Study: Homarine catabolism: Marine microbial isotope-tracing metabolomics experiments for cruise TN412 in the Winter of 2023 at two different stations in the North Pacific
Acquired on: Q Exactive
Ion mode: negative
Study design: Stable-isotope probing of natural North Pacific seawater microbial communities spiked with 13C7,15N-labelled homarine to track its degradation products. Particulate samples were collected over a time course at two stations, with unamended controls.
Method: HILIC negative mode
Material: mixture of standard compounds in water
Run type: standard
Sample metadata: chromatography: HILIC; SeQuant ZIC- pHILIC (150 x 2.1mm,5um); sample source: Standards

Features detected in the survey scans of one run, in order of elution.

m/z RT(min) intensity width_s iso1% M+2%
227.201 0.49 3.8e4 18 - -
300.979 0.50 7.3e4 40 - -
124.000 0.50 5.3e4 29 - -
116.933 0.50 4.3e4 28 - -
61.017 0.52 4.0e5 16 - -
185.083 0.52 6.5e4 6 - -
122.071 0.52 5.2e4 76 - -
110.024 0.53 4.7e4 23 - -
188.093 0.53 4.2e4 15 - -
61.001 0.56 4.0e5 38 - -
91.021 0.56 1.6e5 91 - -
214.081 0.56 1.3e5 75 - -
130.040 0.58 4.1e5 8 - -
107.043 0.58 3.2e5 10 - -
150.066 0.58 2.7e5 7 - -
148.051 0.58 2.5e5 10 - -
184.062 0.58 9.7e4 4 - -
135.030 0.58 7.1e4 22 - -
188.057 0.58 7.1e4 19 - -
158.046 0.58 6.7e4 29 - -
148.062 0.58 6.0e4 16 - -
164.082 0.58 5.4e4 5 - -
142.040 0.58 5.2e4 13 - -
120.019 0.58 4.9e4 19 - -
164.046 0.58 4.8e4 6 - -
138.030 0.58 4.5e4 7 - -
123.019 0.58 4.5e4 5 - -
151.062 0.58 4.4e4 8 - -
121.059 0.58 4.3e4 7 - -
203.093 0.58 4.0e4 12 - -
250.036 0.58 3.7e4 5 - -
61.017 0.59 2.2e5 34 - -
212.236 0.59 4.5e4 18 - -
98.966 0.61 4.5e4 30 - -
221.154 0.61 3.9e4 15 - -
61.027 0.63 6.8e4 21 - -
72.992 0.63 4.3e4 17 - -
96.976 0.64 3.9e4 16 - -
473.283 0.66 5.6e4 47 - -
87.019 0.66 4.3e4 7 - -
61.043 0.66 4.2e4 9 - -
632.794 0.67 4.9e4 10 - -
174.066 0.67 3.7e4 19 - -
157.011 0.67 3.7e4 6 - -
111.055 0.70 2.2e5 59 - -
76.987 0.70 2.0e5 7 - -
104.024 0.70 5.9e4 18 - -
158.071 0.70 4.5e4 12 - -
115.050 0.70 4.2e4 39 - -
212.018 0.70 3.6e4 39 - -
201.078 0.72 3.9e4 25 - -
61.017 0.75 2.6e5 9 - -
61.001 0.75 2.5e5 11 - -
61.036 0.75 7.7e4 57 - -
61.004 0.75 3.5e4 13 - -
171.138 0.78 4.9e4 17 - -
115.039 0.78 4.5e4 27 - -
283.637 0.78 4.2e4 107 - -
216.089 0.81 5.0e4 11 - -
120.019 0.81 4.3e4 11 - -
101.034 0.81 4.2e4 15 - -
187.073 0.81 3.6e4 11 - -
256.236 0.82 1.1e5 130 - -
101.980 0.84 4.0e4 37 - -
66.008 0.86 3.5e5 6 - -
138.066 0.86 1.6e5 31 - -
123.066 0.86 8.1e4 21 - -
94.040 0.86 7.1e4 13 - -
84.027 0.86 6.8e4 53 - -
151.062 0.86 6.4e4 16 - -
137.046 0.86 5.4e4 23 - -
61.006 0.86 5.2e4 7 - -
138.030 0.86 4.2e4 47 - -
140.045 0.89 4.3e4 21 - -
115.003 0.92 4.1e4 8 - -
76.003 0.93 5.1e4 17 - -
87.019 0.93 4.2e4 22 - -
221.154 0.95 3.6e4 12 - -
199.073 0.96 4.7e4 32 - -
237.089 1.01 3.9e4 18 - -
61.017 1.02 3.6e5 11 - -
139.050 1.02 4.2e4 49 - -
471.943 1.05 9.7e4 13 - -
74.993 1.07 4.1e4 31 - -
199.170 1.12 5.3e4 66 - -
210.078 1.12 4.3e4 30 - -
146.024 1.15 3.8e4 4 - -
336.327 1.16 8.2e4 47 - -
191.093 1.16 5.9e4 40 - -
146.054 1.16 4.9e4 21 - -
188.057 1.16 4.6e4 15 - -
201.089 1.16 4.5e4 6 - -
212.235 1.16 4.3e4 5 - -
98.966 1.16 3.8e4 9 - -
248.767 1.16 3.7e4 5 - -
203.093 1.16 3.5e4 18 - -
148.062 1.18 4.8e4 28 - -
172.062 1.19 1.6e5 6 - -
89.013 1.19 1.1e5 12 - -
204.088 1.19 5.8e4 11 - -
201.078 1.19 5.4e4 6 - -
239.106 1.19 3.6e4 45 - -
112.039 1.19 3.6e4 23 - -
90.009 1.21 2.0e5 15 - -
161.082 1.21 8.8e4 16 - -
61.027 1.21 7.4e4 34 - -
107.037 1.21 5.4e4 8 - -
311.169 1.21 5.4e4 22 - -
95.060 1.21 4.5e4 73 - -
61.017 1.22 3.1e5 7 - -
86.024 1.22 2.2e5 24 - -
122.035 1.22 2.1e5 11 - -
123.019 1.22 5.4e4 43 - -
121.059 1.22 4.2e4 14 - -
169.051 1.22 4.1e4 11 - -
164.046 1.22 4.1e4 30 - -
142.040 1.22 3.9e4 27 - -
61.115 1.24 1.7e5 10 - -
102.055 1.24 1.0e5 126 - -
61.998 1.24 1.0e5 104 - -
194.905 1.24 4.2e4 12 - -
143.035 1.24 3.8e4 7 - -
243.100 1.24 3.6e4 19 - -
110.024 1.24 3.5e4 17 - -
109.051 1.25 4.5e4 14 - -
125.071 1.27 3.8e4 9 - -
293.176 1.28 5.3e4 103 - -
94.040 1.32 5.1e4 18 - -
94.003 1.32 4.2e4 14 - -
216.089 1.33 6.5e4 13 - -
337.906 1.33 4.4e4 43 - -
61.001 1.35 2.7e5 31 - -
239.067 1.36 1.1e5 8 - -
140.045 1.38 6.0e4 18 - -
72.992 1.38 4.6e4 11 - -
134.059 1.38 4.1e4 40 - -
228.089 1.38 3.7e4 31 - -
187.073 1.38 3.7e4 6 - -
61.036 1.41 5.2e4 12 - -
174.066 1.44 4.4e4 39 - -
110.035 1.45 2.6e5 8 - -
185.082 1.45 5.6e4 4 - -
212.235 1.45 4.1e4 12 - -
227.202 1.48 3.7e4 6 - -
61.115 1.50 1.4e5 13 - -
76.969 1.55 1.6e5 99 - -
89.013 1.55 1.5e5 9 - -
214.081 1.55 1.3e5 54 - -
171.138 1.55 8.6e4 17 - -
225.089 1.55 6.0e4 62 - -
71.013 1.55 4.9e4 29 - -
143.035 1.55 4.9e4 5 - -
196.062 1.55 4.5e4 27 - -
183.067 1.58 6.3e4 45 - -
142.040 1.58 4.6e4 14 - -
157.122 1.59 3.9e5 7 10 -
149.009 1.61 9.8e4 7 - -
166.040 1.61 6.3e4 6 - -
211.912 1.62 7.2e4 10 - -
61.027 1.62 7.0e4 9 - -
91.018 1.64 4.1e5 5 - -
61.002 1.64 2.4e5 7 - -
167.037 1.64 4.2e4 9 - -
101.980 1.64 3.9e4 27 - -
212.236 1.65 4.9e4 17 - -
377.983 1.65 4.5e4 11 - -
116.933 1.65 3.6e4 21 - -
153.018 1.67 1.4e5 8 - -
148.062 1.67 5.7e4 16 - -
150.030 1.67 3.9e4 7 - -
148.112 1.70 3.9e4 10 - -
100.984 1.72 2.9e5 51 - -
143.107 1.72 1.7e5 15 - -
89.042 1.72 1.1e5 9 - -
137.012 1.73 4.9e4 9 - -
300.979 1.75 8.5e4 18 - -
211.911 1.75 4.6e4 5 - -
105.045 1.76 3.9e5 7 - -
124.050 1.76 2.0e5 11 - -
93.008 1.76 1.5e5 17 - -
121.040 1.76 1.1e5 6 - -
174.078 1.76 8.0e4 4 - -
147.084 1.78 1.6e5 7 - -
117.045 1.78 4.5e4 6 - -
79.956 1.78 3.7e4 7 - -
225.007 1.81 3.5e4 6 - -
91.021 1.82 1.4e5 16 - -
214.082 1.82 1.3e5 13 - -
61.036 1.84 6.0e4 7 - -
110.035 1.85 2.5e5 6 - -
124.050 1.85 2.4e5 8 - -
471.943 1.85 1.1e5 5 - -
227.201 1.85 4.7e4 6 - -
107.049 1.85 4.2e4 20 - -
129.091 1.87 9.3e4 7 - -
134.059 1.87 6.0e4 33 - -
96.969 1.88 5.6e4 43 - -
151.039 1.88 4.1e4 13 - -
237.089 1.90 3.7e4 12 - -
272.019 1.93 4.4e4 13 - -
